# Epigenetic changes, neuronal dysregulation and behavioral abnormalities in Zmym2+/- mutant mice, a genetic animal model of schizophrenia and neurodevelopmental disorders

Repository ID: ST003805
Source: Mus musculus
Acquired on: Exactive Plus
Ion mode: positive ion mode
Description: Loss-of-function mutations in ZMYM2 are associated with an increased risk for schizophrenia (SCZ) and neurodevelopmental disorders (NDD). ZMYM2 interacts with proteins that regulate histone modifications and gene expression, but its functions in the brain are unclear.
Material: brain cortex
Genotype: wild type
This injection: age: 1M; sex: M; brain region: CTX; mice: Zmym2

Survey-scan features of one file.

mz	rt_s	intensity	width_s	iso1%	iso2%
795.609	577	9.3e4	4	-	-
554.480	577	9.0e4	16	-	-
622.613	577	1.4e5	4	51	-
559.514	577	1.0e5	6	-	-
413.364	577	8.7e4	28	-	-
859.520	577	1.3e5	3	-	-
604.604	577	1.3e5	3	-	-
630.581	577	1.2e5	3	-	-
816.714	577	9.9e4	2	-	-
427.379	577	8.7e4	37	-	-
625.520	577	8.2e4	2	-	-
568.495	577	1.0e5	15	-	-
874.676	577	1.0e5	6	-	-
626.500	577	9.4e4	7	-	-
796.622	578	3.4e5	6	50	-
608.599	578	3.2e5	3	43	-
558.511	578	2.0e5	8	-	-
744.635	578	1.6e5	9	48	-
768.526	578	1.6e5	4	52	-
629.607	578	1.6e5	4	-	-
749.591	578	1.3e5	4	-	-
620.562	578	1.2e5	3	-	-
584.490	578	1.2e5	17	-	-
532.441	578	1.1e5	13	-	-
568.459	578	1.0e5	44	-	-
693.544	578	9.3e4	4	-	-
343.296	578	3.1e5	304	-	-
794.607	578	2.0e5	3	-	-
829.653	578	1.9e5	5	-	-
302.270	578	1.7e5	21	-	-
589.556	578	1.2e5	5	-	-
771.655	578	1.0e5	2	-	-
674.557	578	9.5e4	7	-	-
596.526	578	9.4e4	12	-	-
467.411	578	8.2e4	18	-	-
862.558	578	8.1e4	3	-	-
897.595	578	7.9e4	3	-	-
383.316	578	1.4e5	12	-	-
369.301	578	9.8e4	15	-	-
626.573	579	1.9e5	4	43	-
531.409	579	1.8e5	20	-	-
748.586	579	1.6e5	5	-	-
590.589	579	1.1e5	3	-	-
577.519	579	1.1e5	5	-	-
851.641	579	1.0e5	5	-	-
556.459	579	8.8e4	22	-	-
836.510	579	8.5e4	6	-	-
564.431	579	7.7e4	3	-	-
799.606	579	2.1e5	3	-	-
795.683	579	1.6e5	3	-	-
414.358	579	1.1e5	293	-	-
612.485	579	9.2e4	17	-	-
515.414	579	8.9e4	8	-	-
722.512	579	8.5e4	4	-	-
246.207	579	7.8e4	8	-	-
612.521	579	7.7e4	18	-	-
455.374	579	7.6e4	6	-	-
498.416	579	1.4e5	8	-	-
570.475	579	1.3e5	9	-	-
808.585	579	1.2e5	7	-	-
251.047	579	1.1e5	23	-	-
556.539	579	1.1e5	2	-	-
638.609	579	1.1e5	4	-	-
500.396	579	8.7e4	22	-	-
379.321	579	8.4e4	26	-	-
841.652	579	7.2e5	9	32	-
648.630	579	5.0e5	4	47	-
828.650	579	3.4e5	4	-	-
666.640	579	1.6e5	4	-	-
819.545	579	1.2e5	2	-	-
743.624	579	1.2e5	6	-	-
900.651	579	1.0e5	5	-	-
584.453	579	9.8e4	8	-	-
282.280	579	8.9e4	35	-	-
430.354	579	8.0e4	2	-	-
688.590	580	2.7e5	4	38	-
397.332	580	1.2e5	11	-	-
655.337	580	1.2e5	10	-	-
842.528	580	1.1e5	5	-	-
365.306	580	9.3e4	10	-	-
807.575	580	8.9e4	8	-	-
712.570	580	8.6e4	2	-	-
716.605	580	8.4e4	6	-	-
819.696	580	5.0e5	3	49	16
630.620	580	3.7e5	3	48	-
825.559	580	3.4e5	4	-	-
710.475	580	3.0e5	4	45	-
555.536	580	2.7e5	3	-	-
868.737	580	2.0e5	3	61	-
433.332	580	2.0e5	290	-	-
411.348	580	1.7e5	16	-	-
815.113	580	1.2e5	2	-	-
570.439	580	1.0e5	150	-	-
754.620	580	9.7e4	20	65	-
427.343	580	9.3e4	3	-	-
472.401	580	9.0e4	19	-	-
794.647	580	8.6e4	4	-	-
610.506	580	8.4e4	13	-	-
287.081	580	7.8e4	3	-	-
566.552	580	7.7e4	6	-	-
798.542	580	7.5e4	2	-	-
818.540	580	2.4e5	3	-	-
742.621	580	2.0e5	8	-	-
917.645	580	1.4e5	3	-	-
355.322	580	1.2e5	22	-	-
477.370	580	1.1e5	23	-	-
728.605	580	3.0e5	5	43	-
371.328	580	1.1e5	32	-	-
484.437	580	1.1e5	14	-	-
453.395	580	9.6e4	32	-	-
769.560	580	8.0e4	5	-	-
909.533	581	1.3e5	4	-	-
892.543	581	8.9e4	4	-	-
589.532	581	8.4e4	17	-	-
784.580	581	7.7e4	3	-	-
509.421	581	7.5e4	2	-	-
582.510	581	7.5e4	1	-	-
280.103	581	7.5e4	2	-	-
824.556	581	5.9e5	5	-	-
845.720	581	1.8e5	3	65	-
772.665	581	1.4e5	12	-	-
652.625	581	1.4e5	3	-	-
439.380	581	1.3e5	20	-	-
528.427	581	1.1e5	8	-	-
554.443	581	1.0e5	21	-	-
586.578	581	9.6e4	3	-	-
397.369	581	9.5e4	29	-	-
400.343	581	9.3e4	38	-	-
481.427	581	8.9e4	2	-	-
529.464	581	8.9e4	7	-	-
467.374	581	8.7e4	4	-	-
852.634	581	4.7e5	4	58	24
634.614	581	2.9e5	3	41	-
330.301	581	1.1e5	17	-	-
584.526	581	1.1e5	15	-	-
456.369	581	1.0e5	19	-	-
576.537	581	9.1e4	2	-	-
701.413	581	8.1e4	13	-	-
344.300	581	7.7e4	3	-	-
453.358	582	9.6e4	9	-	-
451.452	582	1.5e5	4	-	-
288.283	582	1.1e5	1	-	-
888.647	582	4.2e5	3	62	-
798.639	582	2.7e5	4	49	-
847.603	582	1.4e5	3	-	-
826.572	583	3.4e5	4	62	-
793.616	583	3.3e5	5	52	16
678.605	583	2.9e5	3	-	-
800.556	583	2.4e5	5	-	-
892.655	583	1.2e5	3	-	-
822.683	583	8.3e4	3	-	-
779.577	583	4.6e5	5	-	-
801.657	583	2.9e5	4	-	-
671.552	583	9.5e4	2	-	-
862.676	583	4.7e5	4	63	-
846.600	583	2.6e5	3	-	-
804.653	583	4.0e5	3	55	-
858.527	583	9.7e4	17	-	-
669.544	584	7.1e5	3	40	-
796.586	584	4.0e5	4	44	-
848.659	584	3.4e5	5	67	-
840.693	584	2.1e5	3	48	-
679.608	584	1.2e5	3	-	-
685.518	584	1.2e5	4	67	-
655.600	584	7.5e4	3	-	-
313.274	584	6.3e5	10	-	-
635.503	584	5.2e5	4	42	13
878.641	584	1.9e5	3	45	-
801.559	584	1.2e5	6	-	-
468.479	584	1.2e5	5	-	-
597.547	584	1.0e5	6	-	-
862.558	584	8.2e4	7	-	-
854.605	584	1.3e5	6	-	-
582.475	584	9.8e4	31	-	-
832.602	584	1.0e5	3	70	-
832.618	584	9.8e4	4	57	-
281.248	584	7.7e4	9	-	-
894.630	585	1.1e5	5	-	-
721.597	585	1.1e5	5	-	-
907.622	585	9.9e4	5	-	-
925.616	585	8.4e4	3	-	-
654.568	585	1.1e5	8	-	-
601.518	585	6.4e5	3	38	-
596.563	585	3.0e5	4	41	-
612.594	585	2.7e5	4	45	-
314.278	585	1.2e5	11	-	-
652.537	585	1.2e5	3	-	-
340.294	585	9.2e4	4	-	-
581.552	586	5.0e5	4	44	-
844.608	586	3.7e5	5	59	-
610.578	586	2.1e5	3	61	-
598.578	586	1.6e5	3	-	-
240.269	586	1.3e5	3	-	-
617.492	586	8.6e4	3	-	-
603.534	586	7.1e5	4	48	11
923.609	586	3.8e5	6	53	-
651.534	586	2.7e5	4	-	-
920.645	586	2.4e5	3	69	-
646.578	586	2.2e5	3	46	-
906.620	586	1.9e5	6	-	-
